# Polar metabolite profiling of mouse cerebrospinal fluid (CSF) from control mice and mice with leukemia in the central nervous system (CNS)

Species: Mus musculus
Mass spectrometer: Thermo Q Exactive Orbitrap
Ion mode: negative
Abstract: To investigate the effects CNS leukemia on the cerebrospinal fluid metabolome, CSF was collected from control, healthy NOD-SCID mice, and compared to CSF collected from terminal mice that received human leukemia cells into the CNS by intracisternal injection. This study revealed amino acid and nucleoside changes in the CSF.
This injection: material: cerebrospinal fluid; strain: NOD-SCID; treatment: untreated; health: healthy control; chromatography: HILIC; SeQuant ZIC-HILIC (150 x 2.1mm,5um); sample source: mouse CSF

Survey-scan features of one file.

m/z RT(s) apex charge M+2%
568.983 407 6.8e5 - -
173.001 409 5.4e5 - -
99.009 411 1.5e6 - -
89.021 411 7.6e5 - -
393.086 411 6.4e5 1 -
155.010 412 2.2e6 - -
221.067 412 8.0e5 - -
111.020 412 6.0e5 - -
254.016 415 1.2e6 - -
365.037 419 5.4e6 - -
287.041 419 3.1e6 - -
189.004 419 4.4e5 - -
464.016 419 4.4e5 - -
451.074 420 7.3e5 1 -
438.090 420 4.9e5 1 -
134.046 420 6.8e5 - -
421.063 420 5.0e5 - -
175.013 423 1.5e6 - -
382.966 423 1.4e6 - -
173.001 423 9.5e5 - -
306.064 423 7.1e5 - -
288.054 423 7.0e5 - -
411.043 423 6.6e5 - -
317.033 423 6.2e5 - -
351.075 425 4.2e6 1 -
201.026 425 2.1e6 - -
334.059 425 1.1e6 - -
280.104 425 5.9e5 - -
201.088 425 5.9e5 - -
100.004 425 5.0e5 - -
217.083 425 4.4e5 - -
279.053 426 1.1e6 - -
306.053 427 1.5e6 - -
144.067 427 1.4e6 - -
350.078 427 1.2e6 - -
290.069 427 5.1e5 - -
206.067 427 4.9e5 - -
346.060 427 4.6e5 - -
327.057 428 4.4e6 - -
369.014 428 3.5e6 - -
345.027 428 2.1e6 1 -
305.069 428 2.0e6 - -
146.046 428 1.2e6 - -
289.141 428 1.0e6 - -
201.113 428 9.8e5 - -
344.031 428 9.1e5 - -
430.018 428 6.5e5 - -
537.009 428 5.7e5 - -
473.075 428 4.8e5 - -
465.070 429 1.5e6 - -
333.063 429 7.1e5 - -
271.057 429 6.5e5 - -
292.085 429 6.1e5 - -
359.044 429 4.9e5 - -
322.123 429 4.8e5 - -
407.064 430 3.7e6 1 -
187.072 430 3.3e6 - -
133.051 430 3.2e6 - -
161.046 430 3.1e6 - -
147.066 430 2.3e6 - -
313.057 430 2.1e6 - -
315.073 430 2.0e6 1 -
290.059 430 2.0e6 1 42
507.081 430 2.0e6 - -
116.035 430 1.9e6 - -
169.018 430 1.8e6 - -
151.051 430 1.7e6 - -
539.007 430 1.6e6 1 -
203.056 430 1.5e6 - -
229.987 430 1.2e6 - -
463.090 430 1.1e6 - -
433.080 430 1.1e6 - -
169.062 430 1.0e6 - -
406.068 430 1.0e6 - -
386.973 430 9.5e5 - -
389.054 430 8.3e5 - -
394.944 430 7.6e5 - -
123.056 430 7.5e5 - -
421.080 430 7.5e5 - -
403.089 430 7.3e5 - -
215.056 430 7.1e5 - -
434.063 430 6.8e5 - -
403.069 430 6.7e5 - -
390.075 430 6.7e5 - -
318.064 430 6.3e5 - -
557.985 430 6.1e5 - -
505.101 430 5.6e5 - -
447.059 430 5.6e5 - -
506.084 430 5.2e5 - -
491.085 430 4.8e5 - -
435.060 431 2.0e6 - -
319.048 431 1.7e6 - -
247.063 431 1.4e6 - -
569.019 431 9.0e5 - -
495.080 431 8.3e5 - -
378.988 431 7.6e5 - -
378.074 431 4.8e5 - -
292.011 431 4.3e6 1 10
155.046 431 3.2e6 - -
142.015 431 2.9e6 - -
329.019 431 2.8e6 - -
137.036 431 2.4e6 - -
379.069 431 2.1e6 - -
365.022 431 2.0e6 - -
557.020 431 2.0e6 1 -
363.075 431 1.7e6 - -
418.067 431 1.6e6 - -
188.057 431 1.6e6 - -
152.035 431 1.5e6 - -
167.005 431 1.5e6 - -
393.049 431 1.4e6 - -
91.249 431 1.4e6 - -
122.007 431 1.4e6 - -
437.075 431 1.3e6 - -
368.982 431 1.3e6 - -
246.030 431 1.3e6 - -
232.046 431 1.1e6 - -
395.064 431 1.1e6 - -
335.079 431 1.1e6 - -
451.091 431 9.6e5 - -
391.070 431 9.4e5 - -
537.090 431 9.4e5 - -
108.004 431 9.2e5 - -
479.085 431 9.0e5 - -
361.044 431 8.6e5 - -
364.058 431 8.4e5 - -
273.062 431 8.2e5 - -
452.041 431 7.9e5 - -
283.046 431 7.7e5 - -
364.803 431 7.7e5 - -
334.022 431 6.8e5 - -
579.103 431 6.8e5 - -
437.094 431 6.7e5 - -
320.080 431 6.6e5 - -
315.053 431 6.3e5 - -
475.090 431 6.3e5 - -
389.040 431 6.2e5 - -
400.056 431 6.2e5 - -
605.118 431 5.9e5 - -
148.033 431 5.7e5 - -
319.035 431 5.0e5 - -
588.039 431 5.0e5 - -
345.064 431 4.9e5 - -
257.067 431 4.8e5 - -
277.011 431 4.8e5 - -
551.106 431 4.5e5 - -
247.027 432 4.1e6 1 -
395.047 432 3.2e6 1 -
419.051 432 1.3e6 - -
292.068 432 1.3e6 - -
401.040 432 9.2e5 - -
409.080 432 7.9e5 - -
504.987 432 7.6e5 - -
461.061 432 4.6e5 - -
116.072 433 5.1e6 - -
411.025 433 5.0e6 1 -
203.037 433 4.6e6 - -
204.051 433 3.6e6 - -
593.960 433 2.3e6 1 15
174.041 433 2.2e6 - -
272.972 433 1.9e6 - -
83.014 433 1.6e6 - -
139.999 433 1.5e6 - -
277.038 433 1.3e6 - -
387.059 433 1.3e6 - -
318.051 433 1.2e6 - -
436.091 433 1.2e6 - -
303.072 433 1.2e6 - -
157.014 433 8.8e5 - -
217.108 433 8.6e5 - -
102.020 433 8.5e5 - -
241.020 433 8.3e5 - -
394.081 433 8.3e5 1 41
301.038 433 8.0e5 - -
156.030 433 7.4e5 - -
194.039 433 7.3e5 - -
158.046 433 6.6e5 - -
276.053 433 6.5e5 - -
245.067 433 6.5e5 - -
373.043 433 5.6e5 - -
408.096 433 5.6e5 - -
355.976 433 5.0e5 - -
405.085 433 5.0e5 - -
509.096 433 4.8e5 - -
332.062 433 4.7e5 - -
249.062 434 2.9e6 1 -
329.052 434 1.8e6 - -
381.970 434 1.4e6 - -
367.052 434 1.4e6 - -
397.063 434 6.6e5 - -
536.108 434 5.2e5 - -
393.096 434 4.9e5 - -
384.079 434 4.8e5 - -
189.041 435 5.1e6 - -
122.086 435 4.7e6 - -
154.015 435 4.5e6 - -
169.014 435 4.1e6 - -
113.024 435 4.0e6 - -
300.073 435 3.9e6 1 -
277.057 435 3.5e6 - -
